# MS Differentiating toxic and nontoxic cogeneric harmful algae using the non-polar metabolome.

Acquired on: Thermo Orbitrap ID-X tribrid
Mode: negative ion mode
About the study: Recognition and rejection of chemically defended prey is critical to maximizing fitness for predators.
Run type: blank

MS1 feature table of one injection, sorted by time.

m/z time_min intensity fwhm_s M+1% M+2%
336.993 1.77 4.3e4 13 - -
331.002 1.77 4.2e4 6 - -
771.065 1.77 4.1e4 8 - -
297.244 1.78 6.5e4 8 - -
673.358 1.78 6.0e4 8 - -
200.851 1.78 5.5e4 8 - -
160.935 1.78 5.1e4 31 - -
356.998 1.78 5.0e4 5 - -
401.005 1.78 4.7e4 27 - -
859.039 1.78 4.3e4 6 - -
367.002 1.78 4.2e4 4 - -
351.008 1.79 5.6e4 6 - -
733.029 1.79 5.5e4 55 - -
507.153 1.79 5.1e4 9 - -
827.033 1.79 5.0e4 13 - -
529.148 1.79 4.3e4 7 - -
250.145 1.80 8.5e4 7 - -
382.994 1.80 4.3e4 25 - -
339.008 1.80 4.2e4 4 - -
442.260 1.81 7.8e4 6 - -
182.988 1.81 4.8e4 14 - -
298.996 1.81 4.0e4 8 - -
405.186 1.82 6.8e4 5 - -
321.210 1.82 5.7e4 7 - -
338.988 1.82 4.5e4 26 - -
747.008 1.82 4.0e4 4 - -
368.998 1.83 5.1e4 2 - -
555.293 1.83 4.8e4 6 - -
371.014 1.83 4.3e4 13 - -
563.015 1.83 4.3e4 9 - -
523.233 1.84 9.4e4 6 - -
751.020 1.84 5.7e4 23 - -
839.053 1.84 4.8e4 17 - -
455.317 1.84 4.6e4 4 - -
569.221 1.84 4.5e4 5 - -
843.027 1.84 4.4e4 31 - -
483.045 1.84 4.4e4 13 - -
463.023 1.84 4.1e4 27 - -
795.026 1.84 4.1e4 8 - -
367.285 1.85 7.0e4 5 - -
226.979 1.85 6.7e4 9 - -
173.436 1.85 6.3e4 3 - -
419.302 1.85 5.3e4 12 - -
408.991 1.85 5.2e4 32 - -
394.995 1.85 5.2e4 12 - -
262.995 1.85 4.8e4 7 - -
367.216 1.85 4.7e4 4 - -
826.941 1.86 8.2e4 3 - -
351.008 1.86 6.2e4 6 - -
911.052 1.86 4.5e4 35 - -
643.039 1.86 4.5e4 15 - -
499.020 1.86 4.4e4 11 - -
430.996 1.86 4.3e4 17 - -
1105.657 1.87 9.1e4 4 50 -
368.998 1.87 6.5e4 6 - -
815.033 1.87 6.1e4 28 - -
218.989 1.87 5.9e4 3 - -
431.033 1.87 5.4e4 26 - -
160.974 1.87 4.7e4 13 - -
741.017 1.87 4.1e4 11 - -
673.030 1.88 4.9e4 7 - -
481.030 1.88 4.8e4 3 - -
252.991 1.88 4.5e4 27 - -
545.006 1.88 4.3e4 9 - -
545.043 1.88 4.2e4 3 - -
413.005 1.88 4.2e4 15 - -
665.005 1.88 4.0e4 6 - -
258.901 1.89 1.1e5 19 - -
510.104 1.89 6.2e4 4 - -
403.125 1.89 5.4e4 3 - -
713.023 1.89 4.8e4 18 - -
439.175 1.89 4.7e4 6 - -
479.034 1.89 4.5e4 6 - -
695.032 1.89 4.4e4 3 - -
403.249 1.89 4.3e4 4 - -
925.068 1.89 4.2e4 14 - -
304.199 1.89 4.1e4 4 - -
835.040 1.89 4.0e4 6 - -
371.187 1.90 1.1e5 6 - -
468.162 1.90 9.4e4 5 - -
835.113 1.90 6.3e4 6 - -
452.998 1.90 5.8e4 16 - -
500.075 1.90 5.7e4 6 - -
683.032 1.90 5.6e4 33 - -
515.016 1.90 5.5e4 16 - -
370.166 1.90 4.8e4 4 - -
411.242 1.90 4.7e4 3 - -
511.041 1.90 4.5e4 11 - -
200.998 1.90 4.4e4 24 - -
201.859 1.91 7.7e4 15 - -
502.072 1.91 7.1e4 4 - -
353.215 1.91 6.2e4 9 - -
318.982 1.91 6.1e4 37 - -
577.031 1.91 5.7e4 24 - -
563.167 1.91 5.5e4 6 - -
807.046 1.91 4.8e4 31 - -
865.030 1.91 4.8e4 27 - -
829.048 1.91 4.6e4 28 - -
709.031 1.91 4.4e4 33 - -
897.036 1.91 4.4e4 32 - -
399.026 1.91 4.4e4 10 - -
613.029 1.91 4.3e4 13 - -
903.065 1.91 4.2e4 7 - -
823.021 1.91 4.1e4 9 - -
453.018 1.91 4.1e4 7 - -
844.947 1.92 1.0e5 8 - -
407.187 1.92 9.1e4 7 - -
653.301 1.92 6.0e4 2 - -
218.989 1.92 5.7e4 4 - -
745.029 1.92 4.3e4 8 - -
885.036 1.92 4.0e4 8 - -
170.987 1.93 5.0e4 35 - -
475.175 1.93 4.8e4 6 - -
803.034 1.93 4.5e4 8 - -
775.040 1.93 4.2e4 30 - -
294.982 1.93 4.1e4 32 - -
429.037 1.93 4.0e4 11 - -
779.051 1.94 4.6e4 42 - -
182.988 1.94 4.5e4 9 - -
365.024 1.94 4.5e4 22 - -
791.051 1.94 4.4e4 20 - -
492.355 1.94 4.3e4 4 - -
232.985 1.94 4.3e4 22 - -
288.992 1.94 4.0e4 10 - -
351.008 1.95 4.8e4 3 - -
1203.238 1.95 4.0e4 2 - -
443.349 1.95 9.9e4 5 - -
419.105 1.95 8.6e4 5 - -
561.246 1.95 5.8e4 4 - -
1163.699 1.95 4.9e4 5 89 -
417.107 1.96 9.9e4 5 - -
433.121 1.96 7.4e4 6 - -
431.123 1.96 7.3e4 4 - -
299.259 1.96 5.3e4 5 - -
841.048 1.96 5.2e4 11 - -
729.018 1.96 4.7e4 62 - -
773.060 1.96 4.1e4 5 - -
299.096 1.97 1.1e5 4 - -
318.069 1.97 1.1e5 5 - -
847.039 1.97 6.0e4 37 - -
368.998 1.97 6.0e4 3 - -
879.045 1.97 5.8e4 22 - -
727.039 1.97 5.2e4 18 - -
829.048 1.97 5.0e4 8 - -
737.136 1.97 4.9e4 6 - -
777.019 1.97 4.9e4 5 - -
425.327 1.97 4.8e4 9 - -
857.043 1.97 4.2e4 6 - -
894.944 1.98 5.7e4 14 - -
643.039 1.98 5.2e4 6 - -
801.017 1.99 5.1e4 14 - -
877.030 1.99 4.5e4 9 - -
947.033 1.99 4.1e4 5 - -
817.049 1.99 4.1e4 17 - -
417.211 2.00 5.8e4 6 - -
481.013 2.00 4.7e4 9 - -
339.008 2.00 4.5e4 6 - -
862.870 2.00 4.5e4 6 - -
479.014 2.00 4.1e4 6 - -
876.937 2.01 1.2e5 7 - -
356.998 2.01 6.3e4 16 - -
751.020 2.01 5.1e4 7 - -
777.036 2.01 4.4e4 27 - -
677.041 2.01 4.4e4 11 - -
453.018 2.01 4.2e4 6 - -
771.027 2.02 4.9e4 11 - -
490.995 2.02 4.9e4 26 - -
695.032 2.02 4.8e4 8 - -
561.056 2.02 4.5e4 7 - -
513.323 2.02 4.5e4 4 - -
596.009 2.02 4.2e4 3 - -
590.044 2.03 6.6e4 3 - -
239.060 2.03 6.3e4 6 - -
455.281 2.03 5.4e4 6 - -
697.011 2.03 5.3e4 4 - -
493.070 2.04 9.2e4 8 48 -
338.988 2.04 6.0e4 11 - -
811.001 2.04 4.3e4 11 - -
1366.981 2.04 4.2e4 4 - -
450.359 2.05 7.3e4 4 - -
1221.741 2.05 4.8e4 4 - -
271.229 2.05 4.8e4 4 - -
893.024 2.05 4.8e4 4 - -
761.024 2.05 4.4e4 29 - -
779.015 2.05 4.2e4 11 - -
434.098 2.06 1.2e5 4 - -
254.987 2.06 7.2e4 33 - -
483.349 2.07 1.1e5 4 - -
831.007 2.07 8.6e4 6 - -
319.002 2.07 6.2e4 10 - -
351.008 2.07 5.8e4 8 - -
339.007 2.07 5.4e4 3 - -
236.979 2.07 5.2e4 62 - -
344.979 2.07 4.6e4 6 - -
759.028 2.07 4.0e4 6 - -
339.290 2.08 7.4e4 5 - -
418.101 2.08 7.2e4 5 - -
437.166 2.08 5.7e4 2 - -
795.026 2.08 5.3e4 12 - -
377.004 2.08 5.2e4 3 - -
